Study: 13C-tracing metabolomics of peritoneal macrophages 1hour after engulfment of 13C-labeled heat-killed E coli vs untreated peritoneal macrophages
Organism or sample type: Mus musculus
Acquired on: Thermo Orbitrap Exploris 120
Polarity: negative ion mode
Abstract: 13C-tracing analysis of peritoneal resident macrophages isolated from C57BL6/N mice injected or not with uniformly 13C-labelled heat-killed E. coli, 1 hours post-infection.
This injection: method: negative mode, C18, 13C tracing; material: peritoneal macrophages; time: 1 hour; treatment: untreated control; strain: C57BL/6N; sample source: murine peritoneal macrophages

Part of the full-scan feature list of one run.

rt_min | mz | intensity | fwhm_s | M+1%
3.25 | 342.173 | 1.6e5 | 2 | -
3.25 | 146.035 | 1.2e5 | 17 | -
3.25 | 739.535 | 9.2e4 | 2 | -
3.25 | 309.153 | 1.5e5 | 10 | -
3.25 | 273.075 | 1.0e5 | 2 | -
3.25 | 279.101 | 1.0e5 | 5 | -
3.25 | 173.118 | 9.9e4 | 32 | -
3.25 | 269.103 | 9.6e4 | 5 | -
3.25 | 224.866 | 9.3e4 | 4 | -
3.26 | 777.563 | 1.1e5 | 4 | -
3.26 | 399.252 | 1.1e5 | 2 | -
3.26 | 846.622 | 1.0e5 | 6 | -
3.26 | 811.530 | 9.8e4 | 7 | -
3.26 | 787.532 | 9.5e4 | 2 | -
3.26 | 766.516 | 8.6e4 | 5 | -
3.26 | 129.019 | 7.1e5 | 25 | -
3.26 | 417.322 | 6.6e5 | 2 | 30
3.26 | 393.278 | 6.3e5 | 2 | 30
3.26 | 116.926 | 4.1e5 | 8 | -
3.26 | 369.268 | 1.3e5 | 8 | -
3.26 | 389.281 | 1.1e5 | 5 | -
3.26 | 112.015 | 9.1e4 | 7 | -
3.27 | 103.004 | 9.5e4 | 3 | -
3.27 | 468.290 | 8.9e4 | 7 | -
3.27 | 235.112 | 1.1e5 | 8 | -
3.27 | 248.973 | 9.3e4 | 3 | -
3.27 | 185.155 | 8.5e4 | 8 | -
3.27 | 185.046 | 1.1e5 | 4 | -
3.27 | 295.137 | 8.9e4 | 16 | -
3.27 | 395.293 | 8.6e4 | 7 | -
3.28 | 126.965 | 9.3e5 | 4 | -
3.28 | 79.957 | 1.9e5 | 5 | -
3.28 | 315.181 | 1.0e5 | 9 | -
3.28 | 702.597 | 5.8e5 | 31 | -
3.28 | 365.237 | 3.6e5 | 2 | -
3.28 | 160.937 | 1.5e5 | 11 | -
3.28 | 821.566 | 1.1e5 | 25 | -
3.28 | 145.087 | 1.1e5 | 6 | -
3.28 | 558.402 | 1.0e5 | 6 | -
3.29 | 84.009 | 1.6e5 | 14 | -
3.29 | 641.572 | 1.2e5 | 7 | -
3.29 | 509.337 | 1.1e5 | 3 | -
3.29 | 183.012 | 9.8e4 | 19 | -
3.29 | 325.167 | 9.5e4 | 4 | -
3.29 | 127.076 | 1.2e5 | 18 | -
3.29 | 743.641 | 1.1e5 | 1 | -
3.29 | 706.573 | 1.0e5 | 5 | -
3.29 | 756.529 | 9.5e4 | 2 | -
3.29 | 845.611 | 9.1e4 | 8 | -
3.30 | 65.014 | 1.4e5 | 9 | -
3.30 | 399.252 | 1.2e5 | 6 | -
3.31 | 514.359 | 9.1e4 | 9 | -
3.31 | 182.010 | 8.5e4 | 4 | -
3.32 | 249.078 | 1.8e5 | 4 | -
3.32 | 79.957 | 1.7e5 | 2 | -
3.32 | 97.328 | 1.4e5 | 2 | -
3.32 | 295.095 | 1.1e5 | 12 | -
3.32 | 125.061 | 1.0e5 | 6 | -
3.32 | 299.114 | 8.7e4 | 1 | -
3.32 | 495.304 | 2.0e5 | 2 | 34
3.32 | 365.249 | 1.4e5 | 5 | -
3.32 | 460.330 | 1.3e5 | 3 | -
3.32 | 203.093 | 1.0e5 | 12 | -
3.32 | 305.216 | 9.6e4 | 5 | -
3.32 | 126.965 | 8.9e5 | 6 | -
3.32 | 459.327 | 2.1e5 | 3 | -
3.33 | 199.134 | 8.6e4 | 2 | -
3.34 | 295.264 | 5.6e5 | 2 | 14
3.34 | 474.388 | 2.4e5 | 32 | -
3.34 | 79.957 | 1.6e5 | 2 | -
3.34 | 97.328 | 1.4e5 | 1 | -
3.34 | 321.211 | 1.3e5 | 13 | -
3.34 | 411.179 | 1.1e5 | 6 | -
3.34 | 505.375 | 9.7e4 | 2 | -
3.34 | 792.552 | 8.8e4 | 5 | -
3.34 | 612.385 | 8.5e4 | 2 | -
3.34 | 704.569 | 7.5e5 | 54 | -
3.34 | 407.266 | 1.0e5 | 19 | -
3.34 | 100.934 | 9.6e4 | 9 | -
3.34 | 641.573 | 8.7e4 | 5 | -
3.34 | 117.932 | 8.6e4 | 6 | -
3.35 | 403.289 | 1.8e5 | 11 | -
3.35 | 379.153 | 9.1e4 | 16 | -
3.35 | 241.145 | 9.6e4 | 7 | -
3.36 | 97.328 | 1.4e5 | 1 | -
3.36 | 365.280 | 1.0e5 | 3 | -
3.36 | 846.621 | 9.2e4 | 4 | -
3.36 | 92.928 | 8.7e4 | 2 | -
3.36 | 83.025 | 3.2e5 | 1 | -
3.36 | 183.066 | 8.8e4 | 7 | -
3.36 | 721.503 | 3.1e5 | 7 | -
3.36 | 515.282 | 1.3e5 | 7 | -
3.36 | 747.565 | 9.7e4 | 4 | -
3.36 | 389.288 | 9.3e4 | 4 | -
3.36 | 239.060 | 9.0e4 | 5 | -
3.37 | 307.195 | 1.7e5 | 24 | -
3.37 | 112.999 | 9.5e4 | 3 | -
3.37 | 790.560 | 1.3e5 | 11 | -
3.37 | 369.268 | 1.3e5 | 4 | -
3.38 | 793.538 | 1.5e5 | 7 | -
